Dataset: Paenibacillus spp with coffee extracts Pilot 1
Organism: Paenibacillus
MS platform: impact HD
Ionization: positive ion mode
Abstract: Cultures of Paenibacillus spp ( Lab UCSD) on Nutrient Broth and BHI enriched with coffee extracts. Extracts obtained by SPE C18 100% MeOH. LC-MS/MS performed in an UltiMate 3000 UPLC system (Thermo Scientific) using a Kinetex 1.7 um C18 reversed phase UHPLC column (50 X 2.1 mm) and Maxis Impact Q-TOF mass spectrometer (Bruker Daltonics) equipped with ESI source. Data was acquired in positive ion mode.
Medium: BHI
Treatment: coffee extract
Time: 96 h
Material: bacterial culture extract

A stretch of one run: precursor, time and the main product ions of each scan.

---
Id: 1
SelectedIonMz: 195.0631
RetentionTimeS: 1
m_z: [138.0343,195.0626,110.0352,123.0089,150.9393,132.9251,154.0441,83.0190,109.0035,139.0372,72.8937,70.0209,124.0779,98.0215,98.9366,68.9994,142.9224,81.0031,116.9523,111.0189,90.9073,70.9143]
RelativeIntensity: [100.00,25.27,25.22,17.02,12.12,11.83,7.75,7.15,5.73,5.46,4.79,4.72,4.24,3.96,2.72,2.45,2.11,2.04,1.97,1.88,1.85,1.61]

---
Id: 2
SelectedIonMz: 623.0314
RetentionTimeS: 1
m_z: [623.0317,540.0034,477.9844,558.0154,393.9622,475.9885,455.9816,413.9687,415.9645,331.9417,541.0051,351.9488,289.9277,457.9762,373.9541,395.9591,333.9372,290.9132,269.9194,287.9313,311.9321,353.9446]
RelativeIntensity: [100.00,97.97,36.84,31.82,23.52,21.48,21.13,15.48,14.40,13.59,9.99,9.19,8.37,6.97,4.94,4.89,4.87,4.83,4.81,4.48,3.84,3.80]

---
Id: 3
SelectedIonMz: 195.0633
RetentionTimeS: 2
m_z: [138.0343,110.0350,195.0631,123.0089,132.9259,83.0192,150.9391,154.0438,139.0378,109.0031,124.0774,72.8934,142.9230,98.0226,70.0204,69.0006,72.0364,98.9366,111.9478,111.0387,155.9453,70.9135]
RelativeIntensity: [100.00,31.93,23.80,17.99,10.93,9.70,7.92,6.68,6.43,4.90,4.59,4.48,4.07,3.61,2.57,2.44,2.12,2.03,1.77,1.62,1.56,1.44]

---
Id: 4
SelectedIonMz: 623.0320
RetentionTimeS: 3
m_z: [540.0036,623.0317,477.9836,558.0145,393.9621,475.9883,455.9812,413.9684,415.9645,331.9414,541.0058,351.9484,457.9780,289.9280,290.9120,395.9579,373.9539,353.9448,291.9224,269.9222,333.9375,311.9342]
RelativeIntensity: [100.00,99.91,37.91,34.08,25.35,22.73,20.79,16.07,14.85,13.88,10.49,9.50,6.94,6.48,5.48,5.40,4.84,4.57,4.41,4.39,4.28,4.09]

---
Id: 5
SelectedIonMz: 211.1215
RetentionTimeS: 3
m_z: [154.0439,70.0210,211.1208,138.0966,98.0210,183.1231,86.0556,114.0549,72.0008,132.9253,155.1247,153.0377,148.9428,126.0443,194.0952,166.0938,166.9560,130.9289,71.0250,127.0519,139.0989,150.9392]
RelativeIntensity: [100.00,79.20,79.05,54.39,37.01,29.15,26.88,23.89,15.62,15.55,14.73,13.04,12.63,10.36,9.55,8.83,7.53,7.29,6.88,6.72,6.72,6.40]

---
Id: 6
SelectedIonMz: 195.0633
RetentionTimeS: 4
m_z: [138.0345,110.0349,195.0629,123.0092,150.9393,132.9257,83.0188,154.0444,139.0364,98.9377,72.8929,109.0028,98.0214,124.0770,70.0205,111.0189,142.9216,70.9142,69.0009,72.0365,114.9126,116.9507]
RelativeIntensity: [100.00,31.42,21.91,17.63,9.76,9.63,8.62,8.22,6.46,5.47,5.45,5.12,4.21,3.89,3.78,2.78,2.62,2.56,2.40,2.38,2.18,1.95]

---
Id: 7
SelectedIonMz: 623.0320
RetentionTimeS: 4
m_z: [623.0316,540.0032,477.9846,558.0143,393.9617,475.9884,455.9813,413.9687,415.9648,331.9418,351.9482,541.0065,289.9279,457.9779,290.9118,287.9310,373.9550,395.9574,353.9449,269.9199,333.9370,478.9834]
RelativeIntensity: [100.00,99.74,38.43,35.02,26.15,25.35,21.58,16.91,14.03,13.34,10.58,10.55,6.95,6.85,5.85,5.84,5.24,4.85,4.83,4.82,4.77,4.48]

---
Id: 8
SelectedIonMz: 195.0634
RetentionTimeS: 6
m_z: [138.0344,110.0351,195.0623,123.0087,132.9259,150.9391,83.0190,139.0372,154.0440,70.0214,72.8934,98.0218,111.0176,69.0003,124.0779,98.9360,142.9226,70.9138,109.0035,90.9087,153.0353,169.1048]
RelativeIntensity: [100.00,31.86,25.39,14.72,12.43,9.90,7.95,7.39,7.29,6.65,4.69,3.51,3.41,2.78,2.68,2.65,2.36,2.31,2.18,2.04,2.03,1.89]

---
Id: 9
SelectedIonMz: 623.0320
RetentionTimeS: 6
m_z: [623.0312,540.0037,477.9837,558.0141,393.9611,475.9888,455.9815,413.9686,415.9644,331.9413,541.0048,351.9489,289.9277,457.9775,373.9543,290.9114,287.9308,329.9452,291.9232,353.9437,333.9362,125.9582]
RelativeIntensity: [100.00,99.65,41.41,35.14,26.43,24.09,20.56,15.69,14.88,14.49,10.73,9.12,7.43,7.09,5.58,4.98,4.92,4.81,4.77,4.59,4.54,4.43]

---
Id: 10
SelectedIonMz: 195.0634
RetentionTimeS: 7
m_z: [138.0345,110.0350,195.0628,123.0085,132.9256,150.9395,83.0191,139.0362,109.0030,154.0442,98.9380,70.0212,72.8934,98.0219,68.9995,124.0786,142.9236,155.9444,70.9135,153.0363,169.1068,111.9497]
RelativeIntensity: [100.00,29.05,23.46,16.64,11.69,11.51,8.98,7.96,5.33,4.40,4.15,4.12,3.67,3.55,3.20,3.02,2.66,2.40,1.98,1.94,1.62,1.62]

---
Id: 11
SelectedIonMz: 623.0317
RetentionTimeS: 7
m_z: [540.0035,623.0312,477.9837,558.0146,475.9886,393.9618,455.9814,413.9684,415.9639,331.9420,541.0048,351.9487,289.9278,457.9777,269.9194,329.9449,353.9442,290.9122,333.9369,373.9535,395.9577,352.9332]
RelativeIntensity: [100.00,93.64,37.47,32.59,22.26,22.05,19.16,14.82,13.66,12.13,9.07,8.52,6.68,5.62,5.33,5.17,5.02,5.00,4.79,4.59,4.35,4.19]

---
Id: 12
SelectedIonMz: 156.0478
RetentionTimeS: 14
m_z: [110.0350,93.0058,72.8936,83.0185,81.0020,132.9248,127.0531,70.0211,150.9387,95.0213,90.9073,84.0398,82.0108,78.9802,98.0231,111.0367,118.8858,98.9378,108.9210,71.9089,80.0091,85.0008]
RelativeIntensity: [100.00,34.08,28.20,27.10,14.78,14.39,12.66,12.21,11.97,10.44,10.24,7.03,6.77,5.88,4.55,4.35,3.81,3.71,3.56,3.51,3.41,3.31]

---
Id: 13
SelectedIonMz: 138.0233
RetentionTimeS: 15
m_z: [138.0227,94.0256,92.0100,77.9916,110.0233,93.0174,78.9989,118.9998,64.9929,95.0288,125.0132,80.0070,109.9988,98.9373,120.0014,136.0049,96.0057,91.0174,136.0292,91.9869]
RelativeIntensity: [100.00,75.93,57.47,24.55,24.24,24.04,13.53,12.06,10.68,9.26,7.06,6.03,5.94,5.64,4.26,4.18,4.14,3.79,3.14,2.84]

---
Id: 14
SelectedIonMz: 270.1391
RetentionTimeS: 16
m_z: [211.0852,165.0743,141.0347,183.0869,270.1380,212.0881,120.0468,210.1000,86.0195,98.0217,110.0349,195.0633,98.9370,123.0217,156.0477,164.0913,153.0361,170.0417,253.1088,142.0371,130.9678,138.0329]
RelativeIntensity: [100.00,25.68,23.83,16.24,10.86,9.63,7.26,6.60,5.19,4.49,3.84,3.64,2.66,2.59,2.10,1.75,1.72,1.70,1.55,1.35,1.35,1.33]

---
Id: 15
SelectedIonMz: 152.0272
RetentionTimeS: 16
m_z: [134.9978,109.9989,152.0270,128.0123,79.9827,92.9692,135.9991,134.0138,106.9981,109.0154,60.9655,81.9983,72.8920,110.9991,73.9806,104.0174,129.0176,82.0237,108.0063,80.0078,98.0000,82.9827]
RelativeIntensity: [100.00,51.32,19.48,9.77,8.30,7.92,7.57,7.26,5.99,5.46,5.33,3.67,3.16,2.54,2.43,2.15,1.95,1.90,1.90,1.79,1.52,1.34]

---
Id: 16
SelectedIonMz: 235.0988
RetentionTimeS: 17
m_z: [110.0352,235.0982,98.9370,162.0738,82.0106,83.0185,93.0058,154.0435,116.9510,217.0868,207.1004,70.0206,137.0385,111.0386,121.0044,166.0340,81.0029,149.0405,134.9634,150.9382,123.0214,190.0721]
RelativeIntensity: [100.00,39.14,16.59,14.43,9.74,7.00,6.66,6.43,6.31,6.14,5.65,5.58,4.78,4.75,4.42,4.42,3.72,3.32,3.00,2.94,2.17,2.09]

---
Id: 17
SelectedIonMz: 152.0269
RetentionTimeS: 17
m_z: [134.9976,109.9989,152.0267,128.0122,106.9977,134.0129,136.0015,109.0143,79.9827,92.9678,81.9978,111.0039,91.0130,80.0080,81.9181,70.0207,108.0069,62.9640,122.0254,82.9844,73.9792,60.9653]
RelativeIntensity: [100.00,50.29,22.89,11.24,8.58,7.60,6.68,6.53,5.40,3.83,3.77,2.99,1.82,1.42,1.28,1.26,1.26,1.22,1.14,1.06,1.05,1.00]

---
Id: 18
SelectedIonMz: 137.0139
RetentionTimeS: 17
m_z: [119.0006,137.0136,109.9978,94.0008,91.0140,91.9848,81.9988,120.0036,66.9841,94.9693,107.0113,103.9789,92.9814,110.9990,93.0178,85.9627,122.0250,64.9691,92.0175,117.0212,94.0257,76.9947]
RelativeIntensity: [100.00,76.56,42.43,21.53,17.86,12.48,10.51,8.35,6.99,4.73,4.19,3.24,3.21,2.97,2.62,2.40,2.35,2.05,2.00,2.00,1.95,1.89]

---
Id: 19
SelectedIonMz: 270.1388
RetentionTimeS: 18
m_z: [211.0853,141.0350,165.0741,183.0869,110.0350,270.1390,212.0896,210.1007,86.0192,137.0135,98.0228,120.0458,170.0410,195.0633,70.0206,123.0215,166.0795,136.0302,164.0919,142.0374,98.9369,138.0335]
RelativeIntensity: [100.00,25.29,20.90,14.23,12.83,9.27,7.48,5.79,5.70,5.56,4.33,3.02,3.00,2.45,2.40,2.25,2.12,1.97,1.93,1.86,1.67,1.56]

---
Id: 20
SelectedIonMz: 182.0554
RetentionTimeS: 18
m_z: [91.0145,119.0145,136.0437,95.0102,123.0102,107.0124,118.0308,98.9375,92.0173,109.0284,120.0190,76.9957,137.0465,103.0176,105.0084,96.0132,64.9935,147.0132,124.0124,117.0243,165.0281,118.9842]
RelativeIntensity: [100.00,38.13,34.86,33.50,29.42,18.37,5.56,4.69,4.34,3.45,3.41,3.07,2.78,2.65,2.62,2.57,2.21,2.04,2.01,1.62,1.58,1.55]

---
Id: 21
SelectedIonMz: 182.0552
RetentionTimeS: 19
m_z: [91.0144,95.0100,119.0152,136.0444,123.0101,107.0125,98.9368,118.0301,92.0169,110.0332,86.0185,76.9955,116.9506,120.0169,137.0485,147.0167,122.0268,109.0291,64.9932,114.0191,94.0037,84.0395]
RelativeIntensity: [100.00,39.01,34.77,32.06,26.00,22.94,8.05,6.57,5.67,5.63,5.54,5.28,4.71,4.62,3.66,3.45,3.34,2.61,2.52,2.31,2.24,2.22]

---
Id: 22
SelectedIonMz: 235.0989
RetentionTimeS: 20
m_z: [110.0352,235.0986,162.0737,98.9374,82.0112,217.0857,93.0054,83.0189,207.1011,154.0449,70.0205,166.0327,149.0404,111.0373,121.0056,116.9503,137.0392,138.0350,190.0724,132.9262,81.0031,134.9628]
RelativeIntensity: [100.00,35.47,14.48,9.86,9.45,7.59,7.58,5.69,5.44,5.34,4.90,4.47,4.39,3.79,3.68,3.26,2.68,2.65,2.42,2.29,2.14,2.07]

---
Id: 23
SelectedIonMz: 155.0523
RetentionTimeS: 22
m_z: [155.0519,70.0209,82.0234,127.0530,84.9985,99.0537,98.0214,110.0237,72.8941,78.9788,71.0239,83.0317,153.0354,114.0061,68.0060,97.0361,125.0382,136.0441,90.9079,150.9381,138.0223,63.9535]
RelativeIntensity: [100.00,80.13,56.79,41.89,14.53,11.04,8.40,7.43,6.22,5.34,5.19,5.15,3.94,3.71,3.53,3.26,3.22,2.81,2.77,2.61,2.43,2.29]

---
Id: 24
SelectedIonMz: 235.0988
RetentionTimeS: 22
m_z: [155.0522,110.0350,98.9373,235.0984,116.9518,162.0735,127.0535,156.0547,134.9657,78.9785,82.0104,150.9380,132.9258,70.0207,207.1011,154.0438,81.0037,121.0058,217.0867,93.0064,148.9406,166.0337]
RelativeIntensity: [100.00,91.06,41.67,31.57,19.36,19.27,13.83,12.81,11.49,11.21,10.69,10.23,9.89,8.09,7.65,7.34,6.60,5.83,5.40,5.22,5.05,4.82]

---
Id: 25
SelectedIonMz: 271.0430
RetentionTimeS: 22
m_z: [98.9372,195.0637,138.0348,116.9506,226.9883,110.0343,148.9411,245.0013,132.9254,211.0855,150.9387,130.9682,134.9649,95.0219,211.1228,167.9837,269.0035,247.0382,193.0718,229.0318,225.0100,211.0107]
RelativeIntensity: [100.00,67.58,37.99,37.13,20.34,19.92,17.37,13.73,10.82,10.25,9.80,9.52,9.31,9.07,8.02,7.33,6.93,5.99,5.75,5.67,5.35,5.31]

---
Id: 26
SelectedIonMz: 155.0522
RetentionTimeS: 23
m_z: [70.0211,155.0516,82.0241,127.0535,99.0541,84.9992,72.8939,78.9788,98.0227,128.0562,83.0283,110.0247,80.0071,90.9072,71.0241,114.0065,68.0048,132.9255,150.9390,97.0362,100.0569,86.0014]
RelativeIntensity: [100.00,70.46,55.22,40.67,14.36,12.85,11.15,7.71,6.54,6.19,5.00,3.64,3.52,3.52,3.49,3.49,3.32,2.84,2.80,2.57,2.30,2.08]

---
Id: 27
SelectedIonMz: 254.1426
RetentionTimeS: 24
m_z: [195.0885,167.0901,125.0375,98.0215,196.0916,254.1419,98.9372,194.1041,70.0214,122.0616,154.0445,168.0932,116.9510,193.0724,134.9644]
RelativeIntensity: [100.00,34.13,22.60,11.08,7.10,5.90,4.82,4.60,3.18,2.78,2.62,2.22,1.48,1.17,1.04]

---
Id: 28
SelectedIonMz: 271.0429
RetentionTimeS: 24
m_z: [195.0630,98.9372,138.0345,116.9498,210.9487,148.9417,130.9681,150.9388,110.0349,245.0005,132.9258,134.9638,155.0520,211.1201,166.9499,192.9350,148.9823,136.0294,226.9882,183.1260,86.0584,195.9243]
RelativeIntensity: [100.00,76.81,54.98,37.30,27.00,24.40,19.15,18.75,17.15,17.02,16.22,14.37,13.23,13.23,11.04,10.71,10.04,9.97,7.78,7.31,6.98,6.98]

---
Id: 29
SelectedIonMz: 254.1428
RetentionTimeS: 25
m_z: [195.0885,167.0900,125.0370,98.0215,196.0920,98.9374,110.0350,254.1424,70.0207,194.1040,154.0444,122.0624,197.1020,168.0923,111.0376,169.1058,116.9512,97.0372,132.9255,150.9401,166.1056,193.0724]
RelativeIntensity: [100.00,38.89,25.32,14.31,8.67,5.18,4.93,4.53,4.30,4.27,3.97,3.04,2.49,2.21,2.20,1.93,1.81,1.64,1.48,1.38,1.37,1.21]

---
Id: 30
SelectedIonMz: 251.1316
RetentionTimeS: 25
m_z: [110.0352,195.0887,178.1076,167.0906,251.1315,125.0373,93.0052,223.1329,82.0109,98.0215,166.0329,83.0188,98.9376,86.0559,95.0219,111.0378,234.1031,190.1082,196.0908,194.1058,122.0619,70.0211]
RelativeIntensity: [100.00,43.41,32.13,18.30,13.66,12.34,7.40,7.40,7.37,7.31,6.61,5.97,5.13,5.12,5.12,4.60,4.37,3.40,3.24,3.19,2.74,2.66]
